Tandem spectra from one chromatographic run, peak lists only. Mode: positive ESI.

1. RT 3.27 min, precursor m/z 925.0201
677.9759	4
789.9825	6
922.0085	100
923.0127	25

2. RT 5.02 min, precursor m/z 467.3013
102.0673	13
124.0813	10
133.0850	30
155.1002	11
177.1110	34
221.1392	14
243.1493	13
265.1660	12
266.1667	10
309.1941	8
406.2397	11
415.2588	8
450.2763	33
450.7797	32
458.7862	100
459.2888	37
459.7870	16
461.2700	14

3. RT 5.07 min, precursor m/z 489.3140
124.0784	10
133.0853	47
134.0868	9
177.1125	38
199.1228	8
221.1380	24
230.1534	10
243.1515	20
265.1642	26
295.6935	8
450.2734	12
472.2869	61
472.7887	34
480.7995	100
481.3031	80
481.7991	24
483.7702	10
489.3152	28

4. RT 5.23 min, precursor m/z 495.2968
99.0420	11
102.0669	19
133.0850	30
145.0491	100
177.1111	11
199.1251	19
221.1368	21
243.1495	23
295.6883	11
389.7300	10
428.2636	28
436.7749	27
437.2759	12
477.7741	33
478.2754	12
486.7807	20
487.2830	15
495.2959	28

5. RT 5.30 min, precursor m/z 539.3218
99.0428	9
102.0658	12
124.0793	18
133.0855	32
145.0491	64
177.1109	28
199.1201	10
221.1385	21
295.6878	14
472.2833	12
472.7883	9
480.7987	24
481.3025	8
521.8015	30
522.3099	15
530.8065	39
531.3101	18
539.3215	100

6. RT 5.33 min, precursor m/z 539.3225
99.0409	16
102.0665	34
133.0855	38
145.0493	100
155.1010	14
177.1108	16
221.1370	22
233.0972	13
295.6926	18
301.6720	18
480.8040	36
481.3010	18
481.8140	13
521.8014	34
522.3034	21
530.8076	39
531.3121	19
539.3221	78

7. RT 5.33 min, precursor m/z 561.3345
102.0678	8
124.0775	11
133.0857	20
145.0491	40
146.0541	7
177.1135	13
221.1388	7
233.0995	8
265.1640	13
339.7221	8
397.2469	11
502.8105	12
543.8149	22
544.3123	26
552.8222	34
553.3196	25
553.8304	10
561.3357	100

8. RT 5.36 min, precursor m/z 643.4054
133.0865	7
155.0965	4
333.0626	100
334.0652	21
335.0619	6
634.8907	7
643.4017	19

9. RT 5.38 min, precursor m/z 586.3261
124.0777	11
133.0849	31
145.0493	46
155.1015	14
177.1124	16
199.1234	12
221.1389	21
265.1654	10
295.6934	13
525.3298	11
565.8265	19
574.8350	42
575.3359	22
575.8357	12
583.3458	95
583.8507	100
584.3496	62
586.3278	11

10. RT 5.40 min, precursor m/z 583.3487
102.0660	8
124.0791	10
133.0858	34
145.0486	52
146.0914	12
155.1031	7
177.1112	24
233.1050	9
295.6889	7
516.3119	8
524.8245	10
525.3255	10
565.8282	20
566.3323	9
574.8334	27
575.3378	16
575.8420	13
583.3491	100

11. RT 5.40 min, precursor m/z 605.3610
102.0661	11
131.0711	10
133.0858	13
145.0483	52
177.1139	10
243.1467	9
277.1310	12
295.6885	11
323.6876	9
333.0623	11
345.6889	10
433.7425	10
546.8331	13
587.8446	11
588.3447	9
596.8422	15
597.3565	10
605.3594	100

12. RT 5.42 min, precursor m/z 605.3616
102.0662	8
124.0818	8
133.0846	32
145.0479	64
146.0514	6
155.0978	6
177.1110	16
233.1003	9
243.1511	5
277.1263	9
295.6845	6
546.8359	7
587.8423	11
588.3440	11
596.8477	25
597.3488	19
597.8535	6
605.3595	100

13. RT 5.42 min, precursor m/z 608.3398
102.0669	15
133.0846	23
145.0481	64
177.1103	18
189.0755	11
199.1251	12
221.1358	16
389.7286	11
546.8417	18
547.3455	12
588.3403	12
596.8416	33
597.3505	27
597.8501	12
605.3608	100
605.8619	70
606.3607	40
608.3340	15

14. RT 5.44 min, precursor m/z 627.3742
102.0678	7
124.0798	9
133.0850	46
134.0847	6
145.0490	53
155.0993	10
177.1123	16
233.0986	5
265.1685	5
321.1536	7
568.8529	10
609.8542	11
610.3553	7
610.8564	7
618.8636	14
619.3642	8
619.8621	7
627.3740	100

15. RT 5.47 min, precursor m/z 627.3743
102.0660	10
124.0795	12
133.0861	27
145.0488	39
146.0511	7
155.1043	6
177.1118	19
189.0721	7
221.1385	6
233.0999	6
323.6822	7
568.8574	6
569.3494	9
609.8543	12
610.3646	10
618.8553	13
619.3596	14
627.3763	100

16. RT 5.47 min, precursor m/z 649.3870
102.0663	4
124.0804	4
133.0848	16
145.0481	27
146.0910	4
168.1060	5
177.1115	11
233.1054	6
295.6878	4
309.1920	4
590.8610	4
631.8629	4
632.3718	6
640.8705	10
641.3777	11
641.8632	4
642.3868	4
649.3876	100

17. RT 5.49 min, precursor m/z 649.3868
102.0663	12
124.0786	11
133.0850	23
145.0498	38
146.0504	4
146.0922	4
155.0968	5
177.1100	16
189.0730	5
233.1010	5
277.1242	5
295.6884	5
455.7561	4
631.8668	9
632.3586	9
640.8749	15
641.3793	5
649.3865	100

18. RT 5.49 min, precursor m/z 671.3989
133.0844	18
145.0482	30
146.0531	7
146.0951	5
177.1118	10
221.1414	10
233.1030	6
277.1285	7
653.8881	7
654.3635	8
662.8755	18
663.3765	8
663.8940	9
671.3970	100

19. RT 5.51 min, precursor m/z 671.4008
99.0423	5
124.0804	14
131.0701	5
133.0852	32
145.0490	34
146.0905	7
155.0970	12
158.9664	5
177.1131	15
178.1122	5
219.1172	5
389.7206	6
653.8773	5
654.3818	5
654.9064	5
662.8925	7
663.8871	5
671.4004	100

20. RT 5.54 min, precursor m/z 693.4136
102.0683	11
124.0790	13
133.0854	21
145.0483	37
146.0935	12
155.0990	8
168.1071	7
177.1102	20
189.0769	4
233.0931	6
684.8920	5
685.4089	7
693.4136	100

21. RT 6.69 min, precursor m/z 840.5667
355.2621	7
356.2654	7
357.2706	4
374.2763	5
375.2807	4
427.3228	3
431.2775	100
432.2807	28
433.2820	5
449.2868	4
819.5873	3
840.5657	16

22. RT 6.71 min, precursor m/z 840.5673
355.2631	6
356.2678	6
357.2695	3
374.2782	3
431.2773	100
432.2800	32
433.2828	4
449.2845	4
819.5880	3
840.5666	16

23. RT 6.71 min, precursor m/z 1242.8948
355.2632	35
356.2604	21
373.2723	86
374.2748	35
391.2838	35
392.2997	7
426.3213	97
427.3208	22
428.3272	8
431.2791	10
800.5685	8
817.5772	34
818.5868	20
819.5994	6
834.6075	100
835.6096	62
836.6147	8
837.6287	8

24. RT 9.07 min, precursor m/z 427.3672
121.0637	12
226.9544	5
307.3092	52
308.3137	21
309.3098	5
357.2271	6
387.1930	6
427.3673	100

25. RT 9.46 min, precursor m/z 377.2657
158.9623	7
377.2643	100

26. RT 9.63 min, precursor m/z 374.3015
107.0822	10
109.0991	12
111.1144	9
121.0626	10
133.0972	7
147.1153	11
151.1479	8
161.1286	8
175.1498	9
245.2253	39
246.2287	10
263.2362	100
264.2357	27
265.2433	7
337.2722	42
338.2741	16
355.2839	9
374.3061	9

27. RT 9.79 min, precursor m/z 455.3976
121.0648	9
323.1967	5
335.3382	33
336.3450	9
455.3980	100

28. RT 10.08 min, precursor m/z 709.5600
353.2655	95
354.2692	19
379.2818	100
380.2848	19
381.2896	6

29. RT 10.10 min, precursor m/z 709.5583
349.2071	5
353.2653	100
354.2682	25
379.2804	80
380.2836	28
381.2877	5

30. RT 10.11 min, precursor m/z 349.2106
221.2215	5
239.2352	66
240.2353	18
257.2478	14
258.2419	6
313.2733	100
314.2746	45
331.2819	24
332.2885	5
349.2126	13

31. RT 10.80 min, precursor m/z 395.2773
327.2290	10
393.2982	5
395.2771	100

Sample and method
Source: Homo sapiens
Acquired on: maXis
Study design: Fecal samples from people with cystic fibrosis were profiled by LC-MS for GNPS analysis.
Material: feces
Clinical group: cystic fibrosis
Title: CF Fecal study
